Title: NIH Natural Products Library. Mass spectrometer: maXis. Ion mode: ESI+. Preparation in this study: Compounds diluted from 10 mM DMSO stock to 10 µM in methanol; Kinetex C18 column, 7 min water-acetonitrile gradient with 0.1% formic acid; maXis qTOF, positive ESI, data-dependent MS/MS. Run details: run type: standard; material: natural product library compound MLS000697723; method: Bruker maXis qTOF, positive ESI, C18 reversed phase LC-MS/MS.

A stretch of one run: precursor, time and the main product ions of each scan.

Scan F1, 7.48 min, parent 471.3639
116.055  54; 132.984  75; 172.117  121; 250.067  57; 264.101  62; 268.708  60; 419.298  55; 446.548  60; 469.816  78; 471.365  1000

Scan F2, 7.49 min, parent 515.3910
117.099  432; 143.016  727; 151.123  318; 184.894  455; 252.870  477; 313.214  356; 387.268  318; 429.306  591; 480.214  364; 515.391  1000

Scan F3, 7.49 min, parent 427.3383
122.092  184; 165.053  133; 185.894  146; 262.174  218; 294.260  133; 305.339  167; 324.319  156; 335.103  133; 402.423  136; 427.340  1000

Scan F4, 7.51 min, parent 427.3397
102.998  114; 122.092  82; 215.088  82; 226.955  87; 228.975  119; 239.123  92; 255.093  94; 286.254  92; 357.030  92; 427.338  1000

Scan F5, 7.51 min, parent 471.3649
116.052  183; 117.050  187; 171.912  252; 172.121  191; 212.159  200; 226.955  183; 311.880  239; 363.797  187; 374.366  178; 471.370  1000

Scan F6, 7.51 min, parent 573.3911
224.879  709; 231.009  800; 269.197  727; 288.028  891; 327.160  873; 357.798  1000; 359.256  673; 371.157  691; 455.377  855; 571.287  654

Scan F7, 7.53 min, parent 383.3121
133.072  537; 135.114  556; 174.992  870; 184.894  592; 322.189  592; 324.336  1000; 325.337  667; 331.172  167; 350.997  426; 367.234  611

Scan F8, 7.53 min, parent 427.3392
138.147  229; 141.044  189; 169.028  238; 203.903  167; 214.263  163; 242.285  167; 255.101  185; 311.302  304; 425.289  150; 427.338  1000

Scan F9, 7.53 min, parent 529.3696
123.110  98; 140.141  98; 231.945  119; 320.844  106; 368.298  101; 423.264  111; 434.284  103; 435.285  113; 452.896  113; 529.371  1000

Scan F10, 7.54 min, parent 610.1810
167.053  610; 283.064  590; 283.267  700; 285.019  1000; 287.007  560; 355.064  790; 363.293  540; 412.822  520; 456.975  670; 608.617  520

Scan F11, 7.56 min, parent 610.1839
107.967  449; 147.066  508; 149.050  458; 162.034  559; 239.097  848; 267.001  500; 285.006  1000; 286.007  441; 299.064  864; 355.073  890

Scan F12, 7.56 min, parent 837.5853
123.117  191; 141.916  198; 226.952  195; 227.195  183; 237.081  167; 251.097  214; 301.205  179; 375.329  214; 588.927  195; 837.587  1000

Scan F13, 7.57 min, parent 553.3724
104.993  542; 128.953  566; 250.249  518; 285.816  626; 298.348  1000; 324.161  530; 360.211  542; 369.206  590; 455.844  518; 550.639  940

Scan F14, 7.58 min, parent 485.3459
111.079  403; 136.117  420; 172.120  454; 190.087  370; 257.048  370; 257.920  328; 306.751  361; 316.115  344; 483.335  386; 485.349  1000

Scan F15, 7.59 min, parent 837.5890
226.955  843; 231.096  451; 259.091  579; 283.290  451; 347.789  451; 373.149  451; 385.245  451; 430.901  431; 767.361  431; 837.586  1000

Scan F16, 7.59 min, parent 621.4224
211.089  344; 224.935  366; 239.905  450; 240.960  351; 340.379  366; 411.160  412; 559.397  359; 584.866  344; 598.718  344; 621.420  1000

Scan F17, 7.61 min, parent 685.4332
155.067  804; 202.906  804; 278.843  875; 279.046  786; 294.802  947; 352.837  821; 357.142  911; 387.914  821; 646.192  1000; 683.436  964

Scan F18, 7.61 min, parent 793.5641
154.978  570; 158.966  625; 184.895  625; 200.955  750; 226.868  555; 226.953  667; 284.989  555; 338.158  570; 561.410  555; 709.390  1000

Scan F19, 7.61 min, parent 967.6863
158.958  312; 214.988  319; 226.969  411; 255.099  376; 537.403  454; 551.364  305; 576.435  362; 844.286  362; 962.095  305; 967.692  1000

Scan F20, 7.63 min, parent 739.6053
131.077  86; 315.225  80; 381.298  1000; 382.294  214; 385.228  168; 386.239  121; 429.132  83; 538.380  83; 704.429  91; 737.504  123

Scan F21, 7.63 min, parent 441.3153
178.105  196; 187.027  135; 238.001  164; 308.862  117; 323.230  215; 333.193  164; 381.213  150; 413.199  173; 439.343  117; 441.316  1000

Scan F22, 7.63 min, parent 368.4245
118.959  96; 156.955  85; 184.886  157; 191.185  182; 195.135  114; 302.951  110; 306.069  142; 324.340  157; 366.216  103; 368.426  1000

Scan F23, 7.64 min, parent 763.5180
121.063  385; 200.884  392; 361.327  426; 374.201  311; 533.169  338; 552.510  297; 741.821  297; 760.594  318; 761.556  311; 763.515  1000

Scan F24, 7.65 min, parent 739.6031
212.095  175; 226.956  179; 347.163  179; 381.298  1000; 381.664  175; 382.298  569; 385.238  401; 735.999  193; 736.494  230; 737.494  391

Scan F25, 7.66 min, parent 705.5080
107.973  169; 158.963  246; 247.211  136; 449.138  199; 537.461  156; 600.767  150; 619.403  159; 640.367  150; 703.444  159; 705.512  1000

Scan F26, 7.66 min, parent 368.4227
109.103  186; 155.939  156; 181.186  149; 184.882  156; 185.888  138; 252.762  126; 324.129  138; 324.315  152; 351.172  208; 368.425  1000

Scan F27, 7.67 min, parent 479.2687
100.980  112; 166.216  98; 166.982  125; 184.907  90; 249.101  90; 260.205  104; 342.259  117; 467.252  101; 477.313  93; 479.268  1000

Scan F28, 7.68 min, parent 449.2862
170.976  346; 184.877  317; 184.902  337; 218.120  465; 249.149  436; 281.081  1000; 339.173  465; 447.098  337; 447.258  317; 447.355  406

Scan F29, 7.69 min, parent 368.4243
95.084  212; 107.965  197; 223.999  162; 259.117  237; 275.120  141; 284.304  212; 293.348  151; 299.055  177; 320.095  151; 368.425  1000

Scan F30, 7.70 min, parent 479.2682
116.055  186; 122.059  165; 180.150  189; 223.999  127; 296.191  137; 346.170  141; 362.708  131; 385.077  165; 425.815  127; 479.269  1000
